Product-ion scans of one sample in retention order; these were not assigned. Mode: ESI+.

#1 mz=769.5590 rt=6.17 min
184.0738[2123]
597.4857[1026]
721.4772[1277]
758.5677[10000]
759.5710[1414]
760.5708[578]
761.5847[602]
762.5805[369]

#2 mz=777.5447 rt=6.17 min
184.0737[184]
185.0746[69]
319.1911[83]
419.2609[83]
443.2589[74]
478.3277[1039]
490.2902[98]
502.2681[86]
502.3278[1396]
503.3461[86]
509.3079[65]
575.5066[486]
637.4234[152]
649.4199[577]
649.9203[91]
664.2596[93]
737.4250[188]
737.4490[171]
758.5665[204]
759.5477[57]
775.5364[69]
777.5406[10000]

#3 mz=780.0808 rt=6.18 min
184.0735[4019]
185.0751[537]
575.5054[793]
597.4826[2537]
721.4739[3334]
758.5641[6604]
759.5677[10000]
760.5668[6073]

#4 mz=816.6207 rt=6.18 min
184.0735[1315]
758.5663[10000]
816.6119[2388]

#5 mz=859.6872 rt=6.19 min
184.0736[2244]
758.5681[10000]
759.5710[3103]
760.5734[4775]

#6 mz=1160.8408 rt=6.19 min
184.0745[1183]
597.4759[693]
598.4746[347]
721.4655[494]
722.4795[649]
745.4832[466]
758.5683[8130]
759.5714[4399]
772.5698[307]
780.5530[10000]
781.5490[4565]
782.5600[4480]
783.5687[1191]
804.5503[6211]
805.5557[2854]
1160.8335[7891]

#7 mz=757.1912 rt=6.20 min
184.0727[10000]
185.0806[1130]
478.3364[436]

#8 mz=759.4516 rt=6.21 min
86.0980[440]
125.0002[979]
184.0728[10000]
184.8565[373]
184.9615[550]
185.0750[3432]
496.3396[306]
497.3419[409]
757.1490[1594]

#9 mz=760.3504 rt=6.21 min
125.0006[609]
184.0730[10000]
185.0762[4816]
186.0779[2287]
758.1482[748]

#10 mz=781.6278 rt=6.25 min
146.9822[643]
184.0737[10000]
576.5061[1421]
597.4846[867]
598.4895[5652]
721.4784[967]
722.4808[7422]
758.5689[1607]
759.5735[1868]
760.5747[1649]
761.5734[659]

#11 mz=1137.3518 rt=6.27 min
184.0736[579]
758.5679[10000]
759.5734[1389]
808.5824[1592]

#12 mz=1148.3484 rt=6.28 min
184.0706[1582]
575.4924[473]
597.4916[803]
693.5457[865]
693.5773[519]
747.5637[1438]
758.5663[10000]
758.6216[543]
759.5734[3623]
780.5495[6699]
781.5708[367]
784.5448[1610]
784.5861[4463]
785.5859[2026]
806.5565[2754]
808.5646[1682]
1148.3595[2004]

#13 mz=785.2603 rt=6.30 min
86.0978[320]
125.0004[720]
184.0731[10000]
185.0758[2524]
783.0812[693]

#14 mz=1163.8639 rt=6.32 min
184.0735[822]
758.5672[4307]
759.5732[2277]
784.5796[10000]
785.5892[5176]
786.5899[417]
806.5677[329]

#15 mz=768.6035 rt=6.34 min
327.2904[387]
579.5339[10000]
751.5491[1064]

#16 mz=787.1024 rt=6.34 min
125.0005[368]
184.0741[10000]
185.0773[2905]
186.0783[1360]

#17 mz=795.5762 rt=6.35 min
184.0738[1864]
623.5011[1216]
747.4943[1412]
784.5841[10000]
785.5878[1274]
786.5905[329]
795.5858[5488]

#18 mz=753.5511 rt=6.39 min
570.5216[1271]
579.5317[1335]
580.5399[1650]
581.5396[10000]
694.5162[1859]

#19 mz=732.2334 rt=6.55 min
184.0730[10000]
185.0764[1165]

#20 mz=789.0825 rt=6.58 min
184.0724[10000]
185.0767[1293]
186.0777[865]
478.3279[592]
599.5015[738]
604.5349[1045]
634.5272[896]
723.4901[1081]
724.4951[853]
746.4825[739]
757.5165[702]
760.5872[5520]
761.5867[6421]
762.6002[1921]
766.5690[920]
766.6049[1048]
767.5718[599]
768.5920[2228]
771.6221[966]
780.0573[863]
782.5681[6486]
783.5658[6272]

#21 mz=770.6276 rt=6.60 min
184.0742[10000]
185.0774[2158]
186.0783[858]
629.5406[365]
760.5809[2916]
761.5885[5681]
762.5917[5408]
763.5935[2086]

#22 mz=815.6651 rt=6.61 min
184.0729[7674]
185.0770[585]
186.0732[307]
629.5505[321]
630.5449[1130]
757.6132[641]
757.6520[437]
758.5634[1197]
759.5674[10000]
761.5621[424]
794.5928[1182]
794.6273[346]
797.6471[527]

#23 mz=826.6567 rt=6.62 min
102.1263[714]
184.0750[5196]
185.0831[430]
264.2704[363]
577.5160[804]
685.5521[584]
725.5391[2805]
727.5399[902]
766.5911[5249]
766.6202[927]
768.5705[1031]
768.5948[10000]
768.6243[928]
794.6047[1572]
808.6851[1586]

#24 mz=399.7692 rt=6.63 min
125.0023[443]
163.0110[379]
295.2014[2465]
321.2114[10000]
399.7704[3201]

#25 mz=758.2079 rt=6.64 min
184.0738[10000]
185.0766[884]

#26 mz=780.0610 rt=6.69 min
184.0739[3181]
478.3311[634]
479.3323[362]
494.3676[123]
504.3452[894]
505.3449[496]
526.3193[188]
577.5162[209]
578.5156[174]
596.5294[125]
638.5517[159]
639.5272[696]
651.4379[102]
651.9436[346]
666.2744[134]
720.5287[158]
721.4843[144]
739.4750[162]
760.5883[839]
761.5903[169]
780.0603[10000]

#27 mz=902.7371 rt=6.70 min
184.0744[1431]
760.5826[10000]
786.5996[1037]
787.6081[3381]
842.5742[2551]
858.5836[809]
902.7254[5420]

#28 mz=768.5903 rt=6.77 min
184.0741[1859]
627.5358[2939]
768.5858[10000]

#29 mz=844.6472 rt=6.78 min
184.0736[1213]
786.6022[10000]
844.6483[2952]

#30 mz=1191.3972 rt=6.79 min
184.0738[652]
786.6010[10000]
787.6064[1986]
788.6071[397]
808.5865[1630]
809.5872[1676]
810.6015[4878]
811.6023[493]
1191.3912[1416]

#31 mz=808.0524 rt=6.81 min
146.9834[412]
184.0736[5088]
185.0759[443]
603.5340[1007]
625.5162[3896]
749.5083[5122]
786.6021[7368]
787.6038[10000]
788.6062[4524]

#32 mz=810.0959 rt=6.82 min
125.0003[321]
184.0738[10000]
808.0133[507]

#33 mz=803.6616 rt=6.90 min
184.0727[2344]
413.2669[278]
720.5811[220]
743.5715[284]
744.5871[569]
745.5902[6826]
803.6570[10000]

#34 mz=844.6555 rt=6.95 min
184.0738[1107]
604.5388[1146]
744.5742[378]
745.5613[1670]
786.6024[10000]
844.6463[4062]

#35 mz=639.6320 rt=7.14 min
88.1133[2380]
264.2690[1416]
282.2815[375]
283.2625[244]
284.2701[376]
312.3036[273]
516.5145[714]
522.5331[281]
534.5240[4651]
540.5397[919]
552.5336[1458]
622.3078[181]
622.3351[223]
637.5876[254]
639.6285[10000]

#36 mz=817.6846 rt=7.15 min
184.0730[2905]
465.3436[341]
758.5190[187]
759.6350[4788]
799.6660[246]
817.6767[10000]

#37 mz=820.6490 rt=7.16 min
184.0737[2614]
761.5367[571]
762.6002[10000]

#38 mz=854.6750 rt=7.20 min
184.0730[1227]
753.5602[642]
796.6202[10000]
854.6710[3018]

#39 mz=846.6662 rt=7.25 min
184.0737[1663]
788.6162[10000]

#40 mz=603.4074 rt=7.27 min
88.0780[3312]
88.1134[10000]
271.2062[2260]
279.1164[1529]

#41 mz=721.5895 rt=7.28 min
579.5342[1085]
580.5365[10000]

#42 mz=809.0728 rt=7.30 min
184.0740[4511]
580.5307[1182]
624.5664[2792]
625.5729[6954]
626.5827[1833]
627.5467[781]
651.5801[775]
721.5532[774]
748.5472[1917]
748.5724[2557]
749.5130[1140]
749.5629[10000]
750.5174[982]
750.5742[3051]
751.5216[1153]
774.5805[2482]
781.6208[675]
782.5643[839]
783.5790[1450]
783.6350[2202]
784.5898[3272]
784.6319[1156]

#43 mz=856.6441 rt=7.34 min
184.0737[1143]
577.5746[326]
739.6262[864]
757.6353[431]
796.6303[230]
798.6362[5532]
856.6440[10000]

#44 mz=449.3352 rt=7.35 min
59.0632[7095]
350.3430[2235]
419.3144[1930]
449.3401[10000]

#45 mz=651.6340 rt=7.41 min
264.2692[3069]
282.2797[362]
516.5164[953]
534.5223[10000]
552.5322[3662]
633.6085[976]
651.6360[4102]

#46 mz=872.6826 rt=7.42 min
184.0729[1273]
814.6323[10000]

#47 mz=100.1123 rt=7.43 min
53.0426[356]
55.0580[10000]
83.0879[7480]
100.1147[6094]

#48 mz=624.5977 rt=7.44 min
59.0628[1082]
88.1152[156]
100.1166[165]
236.2380[255]
268.3047[117]
309.2751[84]
339.2795[262]
506.5286[267]
507.5143[241]
507.5456[107]
524.5298[163]
524.5476[54]
525.5392[1178]
548.5458[222]
575.5533[228]
589.4941[173]
606.5526[117]
606.5858[175]
624.6029[10000]

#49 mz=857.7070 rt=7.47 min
184.0727[1503]
799.6664[10000]
857.7020[4255]

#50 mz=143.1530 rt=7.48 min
59.0630[1288]
60.0470[189]
69.0729[61]
83.0470[54]
84.0826[886]
101.1087[1411]
102.0921[375]
143.1548[10000]

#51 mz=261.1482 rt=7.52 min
54.9935[742]
82.9984[304]
98.9749[10000]
99.9803[3168]
140.0016[3353]
140.9982[792]
141.0086[2573]
141.0381[1188]
158.9955[1682]
159.0372[3996]
160.0024[3374]
160.0387[5694]
188.0076[914]
201.0252[946]
201.0746[1891]
220.0977[989]

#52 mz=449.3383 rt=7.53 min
59.0636[5908]
162.9464[686]
222.0194[490]
262.2539[649]
350.3427[2223]
410.3069[1946]
410.8166[366]
419.3123[9526]
419.8125[925]
449.3377[10000]

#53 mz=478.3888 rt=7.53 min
88.0763[1377]
88.1136[10000]
478.3851[9097]

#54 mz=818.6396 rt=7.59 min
184.0738[2565]
185.0763[553]
186.0771[456]
633.5846[1011]
759.6130[775]
760.5862[10000]
801.6807[523]
814.6907[320]

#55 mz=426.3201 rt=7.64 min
83.0899[51]
86.0994[138]
93.0715[65]
100.1109[134]
118.9221[182]
136.9270[163]
162.9467[1344]
180.9564[105]
184.0759[165]
222.0207[494]
240.0294[121]
264.2723[1041]
265.2640[55]
274.2510[56]
294.1918[58]
307.2042[196]
404.3224[191]
409.4028[113]
411.3176[204]
417.3144[1455]
426.3197[10000]

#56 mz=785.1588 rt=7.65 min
124.9984[527]
184.0734[10000]
185.0740[641]

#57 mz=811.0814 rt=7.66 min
184.0720[2333]
626.5874[2636]
627.5868[7316]
628.6044[506]
750.5795[909]
751.5799[10000]
752.5930[2222]
776.5993[563]
787.6702[2612]
808.5943[383]

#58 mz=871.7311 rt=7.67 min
184.0733[1493]
813.6833[10000]
871.7368[1689]

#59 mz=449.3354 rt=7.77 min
59.0628[7207]
84.0828[217]
350.3366[2164]
350.3564[530]
410.3303[480]
419.3259[1387]
419.8364[416]
449.3369[10000]

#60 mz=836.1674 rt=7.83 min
652.5992[7414]
653.6044[2843]
776.5915[10000]
777.5951[5369]
836.1703[2931]

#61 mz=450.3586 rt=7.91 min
59.0632[1396]
162.9474[927]
222.0213[424]
264.2686[782]
351.3484[322]
411.3165[2018]
420.3196[10000]
420.8199[825]
421.3209[308]

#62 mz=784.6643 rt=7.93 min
151.0744[550]
184.0734[4720]
191.1060[498]
219.1740[1419]
236.2375[984]
264.2680[636]
309.2783[478]
364.2903[327]
586.5934[1104]
604.6018[3652]
622.6068[428]
643.5975[1101]
725.5156[335]
749.6195[4945]
766.6506[10000]
767.6332[349]

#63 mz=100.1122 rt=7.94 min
53.0421[462]
55.0581[10000]
83.0877[7334]
100.1141[5996]

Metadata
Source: Homo sapiens
Run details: method: reversed-phase LC-MS, positive mode, QTOF; treatment: peak exercise; clinical group: scleroderma with PAH; material: plasma
Study: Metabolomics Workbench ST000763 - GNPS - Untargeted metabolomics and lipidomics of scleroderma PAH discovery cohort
